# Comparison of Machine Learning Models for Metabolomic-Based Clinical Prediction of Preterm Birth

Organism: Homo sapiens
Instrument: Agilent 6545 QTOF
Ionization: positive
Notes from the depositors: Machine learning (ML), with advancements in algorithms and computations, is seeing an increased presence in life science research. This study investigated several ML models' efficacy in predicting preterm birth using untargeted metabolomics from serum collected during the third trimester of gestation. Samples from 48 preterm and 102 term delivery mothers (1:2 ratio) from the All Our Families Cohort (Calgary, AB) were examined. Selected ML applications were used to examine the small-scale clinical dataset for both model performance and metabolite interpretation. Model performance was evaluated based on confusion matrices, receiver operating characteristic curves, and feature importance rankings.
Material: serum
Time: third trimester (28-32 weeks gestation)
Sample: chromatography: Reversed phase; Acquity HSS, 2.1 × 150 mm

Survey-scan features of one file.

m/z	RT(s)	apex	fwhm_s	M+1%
131.001	109	3.6e3	8	-
56.964	109	9.1e2	6	-
373.076	109	9.0e2	3	-
339.094	109	8.4e2	5	-
327.094	109	8.3e2	7	-
288.074	109	7.8e2	4	-
104.025	109	7.2e2	5	-
217.038	109	6.6e2	6	-
205.997	109	6.1e2	6	-
135.536	109	5.9e2	4	-
113.963	109	3.5e3	55	-
247.048	109	3.4e3	4	11
395.058	109	2.6e3	4	17
193.997	109	1.6e3	24	-
155.068	109	1.4e3	7	-
109.023	109	1.3e3	6	-
253.066	109	1.1e3	5	-
164.920	109	9.9e2	9	-
69.515	109	9.5e2	7	-
219.053	109	9.0e2	6	-
241.026	109	7.1e2	7	-
281.053	109	7.1e2	6	-
320.025	109	6.6e2	6	-
127.036	109	6.6e2	5	-
262.012	109	6.3e2	5	-
277.094	109	5.8e2	4	-
179.079	109	5.7e2	11	-
269.030	109	3.3e3	4	-
293.053	109	1.9e3	4	-
69.033	109	1.4e3	6	-
351.095	109	1.0e3	4	-
303.035	109	7.5e2	10	-
480.035	109	5.9e2	3	-
233.059	109	5.7e2	5	-
166.017	110	2.4e3	5	-
184.027	110	2.0e3	6	-
72.937	110	1.5e3	58	-
133.051	110	1.4e3	6	-
227.052	110	1.2e3	11	-
210.988	110	9.4e2	6	-
143.001	110	9.0e2	5	-
107.541	110	6.8e2	6	-
166.048	110	6.2e2	11	-
216.123	110	9.4e2	9	-
299.106	112	9.9e2	5	-
293.089	112	2.5e3	5	13
141.049	112	9.9e2	6	-
206.042	112	5.5e2	11	-
252.038	113	1.3e3	6	-
284.111	113	1.2e3	17	-
168.122	113	9.0e2	7	-
89.059	113	6.1e2	6	-
189.050	113	1.0e3	7	-
297.090	114	7.0e2	6	-
217.097	115	1.6e3	13	-
255.083	116	1.0e3	10	-
143.067	116	2.3e3	7	-
137.998	116	1.5e3	7	-
119.089	116	8.0e2	10	-
176.127	116	1.6e3	7	-
99.033	116	6.4e2	10	-
259.078	117	2.5e3	7	-
157.046	117	6.7e2	8	-
189.123	117	8.0e2	6	-
124.544	117	7.2e2	11	-
154.084	117	5.9e2	11	-
100.075	118	2.1e3	9	-
275.109	118	1.6e3	9	-
293.146	118	1.4e3	6	-
210.073	118	1.1e3	7	-
223.105	118	2.5e3	9	14
235.034	118	3.1e3	5	-
171.020	118	2.2e3	6	-
90.091	118	1.7e3	11	-
202.107	119	7.4e2	7	-
202.038	119	5.7e2	10	-
277.058	120	7.3e2	8	-
93.010	120	6.1e2	5	-
231.083	120	3.3e3	7	10
139.033	120	2.1e3	7	-
303.103	120	9.3e2	13	-
184.094	120	9.3e2	11	-
167.002	120	7.7e2	6	-
231.017	120	6.2e2	7	-
181.058	121	6.7e2	5	-
113.523	121	1.5e3	7	-
245.062	121	9.6e2	7	-
162.058	121	7.4e2	6	-
172.133	122	2.1e3	7	-
223.082	122	9.9e2	7	-
145.034	122	8.7e2	16	-
154.047	122	2.5e3	7	-
182.079	122	7.8e2	7	-
212.089	122	2.7e3	7	-
204.123	123	2.0e3	7	-
183.062	123	1.1e3	8	-
440.173	123	1.1e3	6	-
228.573	124	2.0e3	7	-
201.073	125	1.2e3	23	-
262.127	125	9.9e2	11	-
235.136	125	6.6e2	14	-
253.117	125	1.1e3	7	-
83.085	125	6.8e2	6	-
239.076	125	1.4e3	8	-
122.964	125	1.0e3	148	-
88.076	126	6.2e2	8	-
188.128	127	7.1e2	9	-
122.096	128	8.5e2	11	-
159.065	128	6.7e2	8	-
104.008	130	6.6e2	123	-
198.073	130	1.6e3	9	-
166.047	131	6.8e2	12	-
187.094	132	8.1e2	7	-
168.063	132	4.0e3	7	-
289.124	132	8.9e2	7	-
191.079	133	8.8e2	8	-
227.052	133	2.0e3	6	-
210.112	133	7.9e2	10	-
240.083	134	7.5e2	10	-
162.021	134	6.8e2	7	-
101.059	134	9.5e2	7	-
139.036	135	2.5e3	8	-
277.065	135	1.2e3	5	-
124.028	135	2.8e3	7	-
299.047	135	1.2e3	5	-
171.062	135	3.1e3	22	-
99.044	135	3.1e3	7	-
98.518	135	1.8e3	7	-
162.091	135	1.1e3	11	-
247.048	136	2.0e3	7	-
212.000	136	7.6e2	8	-
136.028	136	7.0e2	6	-
267.133	137	1.2e3	7	-
204.123	139	9.1e2	7	-
247.128	140	8.8e2	8	-
180.062	141	6.5e2	8	-
143.067	142	3.3e3	7	9
228.969	143	7.1e2	16	-
149.020	143	1.1e3	9	-
81.520	144	1.1e3	41	-
152.068	144	9.7e2	15	-
228.085	144	1.1e3	17	-
156.063	144	7.4e2	5	-
68.993	145	3.2e3	169	-
242.099	146	9.4e2	13	-
177.948	147	5.8e2	21	-
157.096	147	4.1e3	5	-
188.127	148	8.8e2	14	-
111.091	148	2.2e3	6	-
61.007	148	9.7e2	42	-
202.143	149	1.2e3	8	-
136.075	149	8.3e2	6	-
142.938	149	5.5e2	47	-
209.092	150	3.8e3	8	10
163.033	150	1.6e3	6	-
169.066	150	7.9e2	7	-
223.082	151	8.6e2	7	-
217.097	151	5.5e2	11	-
169.047	151	3.0e3	9	-
138.091	151	2.6e3	7	-
229.104	151	5.7e2	17	-
235.136	151	1.2e3	11	-
187.094	152	2.9e3	8	10
334.172	152	7.1e2	7	-
275.109	152	1.9e3	12	-
305.084	152	6.8e2	9	-
215.052	153	1.1e3	10	-
181.058	153	5.8e2	6	-
256.115	153	6.5e2	12	-
208.096	153	6.0e2	6	-
211.106	154	6.8e2	10	-
283.164	154	1.1e3	7	-
172.096	155	1.2e3	6	-
118.065	155	8.9e2	7	-
91.054	155	2.9e3	7	-
167.067	155	1.6e3	13	-
250.038	155	1.2e3	7	-
102.046	155	1.1e3	7	-
280.090	155	6.0e2	6	-
93.070	155	1.8e3	7	-
324.160	155	1.2e3	7	-
119.073	155	9.6e2	7	-
210.049	156	2.4e3	7	-
257.098	156	5.7e2	14	-
77.038	156	2.8e3	7	-
148.075	156	5.7e2	7	-
243.083	156	3.6e3	9	12
105.070	156	1.4e3	7	-
225.123	156	9.3e2	12	-
279.130	156	5.4e2	9	-
282.118	157	1.5e3	5	-
471.229	157	7.6e2	7	-
273.093	157	6.2e2	13	-
306.149	157	1.1e3	26	-
175.108	158	9.1e2	9	-
127.073	158	7.5e2	12	-
87.080	158	1.5e3	6	-
118.046	158	1.2e3	7	-
124.064	158	7.1e2	3	-
189.043	159	3.5e3	6	9
265.153	159	9.1e2	6	-
185.078	159	3.3e3	11	-
328.138	159	3.1e3	15	-
92.535	159	1.6e3	6	-
101.079	160	2.3e3	7	-
90.028	160	5.9e2	7	-
310.127	160	9.8e2	15	-
211.057	161	1.2e3	12	-
184.027	161	6.9e2	6	-
203.052	161	1.2e3	8	-
329.141	162	5.6e2	16	-
173.080	162	2.6e3	9	-
158.117	163	3.3e3	5	-
159.065	163	8.3e2	6	-
240.101	163	5.9e2	12	-
114.091	163	1.5e3	9	-
215.124	163	5.5e2	6	-
204.123	164	1.2e3	5	-
261.058	164	1.0e3	5	-
90.091	164	2.5e3	8	-
285.177	164	1.6e3	5	-
125.071	165	3.7e3	6	-
192.063	166	3.2e3	7	9
158.003	166	1.2e3	140	-
61.007	166	1.1e3	61	-
180.101	167	8.4e2	6	-
231.083	167	1.3e3	10	-
215.088	168	1.9e3	6	-
120.531	168	7.5e2	6	-
274.127	168	6.7e2	9	-
139.075	168	6.0e2	5	-
261.120	168	1.3e3	16	-
187.094	168	1.1e3	5	-
319.098	168	9.5e2	5	-
186.073	168	7.2e2	5	-
125.060	168	9.1e2	4	-
233.099	168	5.6e2	33	-
137.019	168	5.5e2	17	-
205.044	169	1.8e3	6	-
430.191	169	8.6e2	5	-
240.122	169	6.7e2	12	-
164.068	170	8.8e2	8	-
224.127	170	1.2e3	7	-
185.041	170	1.1e3	6	-
269.148	170	5.6e2	6	-
295.127	171	1.6e3	6	-
334.172	171	1.6e3	6	-
181.093	171	8.6e2	16	-
154.048	171	6.8e2	5	-
216.123	172	1.0e3	4	-
307.161	172	7.9e2	5	-
321.141	172	1.9e3	6	-
320.157	172	1.8e3	5	-
299.159	172	9.0e2	5	-
147.053	173	3.4e3	8	-
218.174	173	9.4e2	4	-
230.072	173	7.0e2	6	-
284.111	173	7.5e2	7	-
224.090	173	6.7e2	9	-
245.099	173	2.8e3	6	-
182.078	173	9.1e2	7	-
158.027	174	2.7e3	4	-
171.062	174	2.5e3	5	-
241.104	174	5.6e2	11	-
207.087	174	3.7e3	5	17
123.091	174	9.7e2	14	-
319.138	174	8.3e2	4	-
152.107	174	7.0e2	3	-
178.122	174	5.8e2	36	-
167.067	175	2.6e3	4	-
201.073	175	1.8e3	5	-
197.078	175	1.9e3	5	-
200.072	175	1.1e3	4	-
302.146	175	7.6e2	6	-
228.085	175	7.6e2	4	-
130.065	175	7.4e2	9	-
155.068	175	5.7e2	12	-
342.154	176	7.4e2	5	-
222.079	176	2.7e3	4	-
259.075	177	7.3e2	5	-
255.083	177	1.2e3	11	-
184.169	178	9.8e2	5	-
180.062	178	1.4e3	13	-
233.076	178	1.1e3	5	-
219.053	178	1.0e3	4	-
212.148	179	7.6e2	4	-
264.613	179	5.9e2	3	-
116.070	179	9.8e2	6	-
296.064	179	7.6e2	4	-
117.540	179	6.7e2	4	-
181.047	180	1.4e3	7	-
220.115	180	1.1e3	5	-
138.053	180	1.5e3	6	-
212.128	180	1.0e3	10	-
156.102	180	5.6e2	5	-
242.099	181	1.4e3	6	-
273.093	181	1.0e3	7	-
437.310	182	7.1e2	5	-
249.064	182	6.1e2	5	-
231.083	182	2.4e3	4	-
245.099	182	2.7e3	7	-
291.130	182	6.3e2	8	-
121.520	182	5.9e2	3	-
214.143	182	5.7e2	5	-
289.124	183	7.3e2	6	-
207.023	183	6.3e2	4	-
249.159	183	6.2e2	6	-
132.003	183	3.8e3	158	-
218.138	183	1.5e3	4	-
147.030	183	1.3e3	127	-
203.088	183	8.3e2	9	-
233.157	183	5.5e2	5	-
226.105	183	3.0e3	6	13
232.154	184	3.7e3	5	-
167.067	184	1.8e3	6	-
238.106	184	1.4e3	4	-
248.148	185	6.2e2	4	-
268.115	185	2.9e3	4	12
110.011	185	7.0e2	5	-
257.098	185	2.0e3	7	-
170.117	185	7.7e2	3	-
183.072	186	1.5e3	3	-
170.081	186	1.3e3	6	-
130.526	186	1.1e3	4	-
279.131	186	8.4e2	11	-
192.062	186	6.8e2	7	-
271.040	186	5.5e2	3	-
185.078	186	3.5e3	4	8
229.068	186	3.4e3	5	9
171.099	186	3.4e3	4	-
140.068	186	2.6e3	23	-
215.088	186	1.3e3	5	-
151.039	186	9.4e2	4	-
247.128	186	5.9e2	4	-
201.073	187	3.5e3	6	9
195.063	187	9.8e2	10	-
184.094	187	9.7e2	7	-
239.088	187	9.4e2	6	-
165.052	187	7.7e2	7	-
227.052	187	7.0e2	5	-
144.101	187	7.3e2	6	-
169.097	187	2.1e3	4	-
194.117	188	6.5e2	14	-
142.086	188	5.9e2	6	-
225.109	188	6.3e2	6	-
201.109	188	1.4e3	5	-
194.079	189	2.1e3	5	-
182.078	189	1.8e3	8	-
172.133	189	1.5e3	4	-
251.055	189	8.0e2	3	-
319.134	189	7.9e2	5	-
224.089	189	9.3e2	9	-
87.028	189	8.4e2	5	-
125.986	190	3.9e3	169	-
219.053	190	3.3e3	5	-
107.541	190	1.1e3	4	-
224.127	190	1.3e3	4	-
204.159	190	8.3e2	4	-
212.091	190	6.9e2	11	-
183.062	191	2.5e3	7	-
242.100	191	1.2e3	5	-
319.162	191	2.4e3	17	19
168.099	192	1.5e3	5	-
173.080	192	1.2e3	6	-
210.073	192	8.5e2	6	-
287.109	192	1.5e3	5	-
126.090	192	8.3e2	3	-
155.070	192	6.3e2	4	-
258.206	192	6.3e2	4	-
185.128	193	3.9e3	3	8
146.117	193	2.0e3	3	-
247.115	193	1.2e3	6	-
193.083	193	1.1e3	4	-
231.083	193	2.0e3	6	-
84.960	193	1.9e3	167	-
100.112	193	9.9e2	5	-
126.055	193	6.3e2	4	-
221.089	193	1.5e3	6	-
111.044	194	6.4e2	4	-
211.093	195	2.8e3	24	17
261.120	195	2.4e3	14	15
208.094	195	9.5e2	14	-
190.143	195	8.8e2	4	-
279.100	195	8.3e2	3	-
143.070	195	1.8e3	3	-
165.052	195	9.1e2	4	-
214.143	196	2.0e3	4	-
334.172	196	7.4e2	4	-
249.064	196	1.1e3	3	-
216.092	196	9.3e2	4	-
491.655	196	3.9e3	4	43
276.143	196	3.7e3	4	13
944.356	196	2.4e3	3	34
165.112	196	2.3e3	3	-
105.525	196	5.5e2	6	-
323.156	197	2.8e3	9	16
966.338	197	2.6e3	3	39
472.682	197	2.0e3	4	55
169.017	197	1.2e3	5	-
335.157	197	9.5e2	4	-
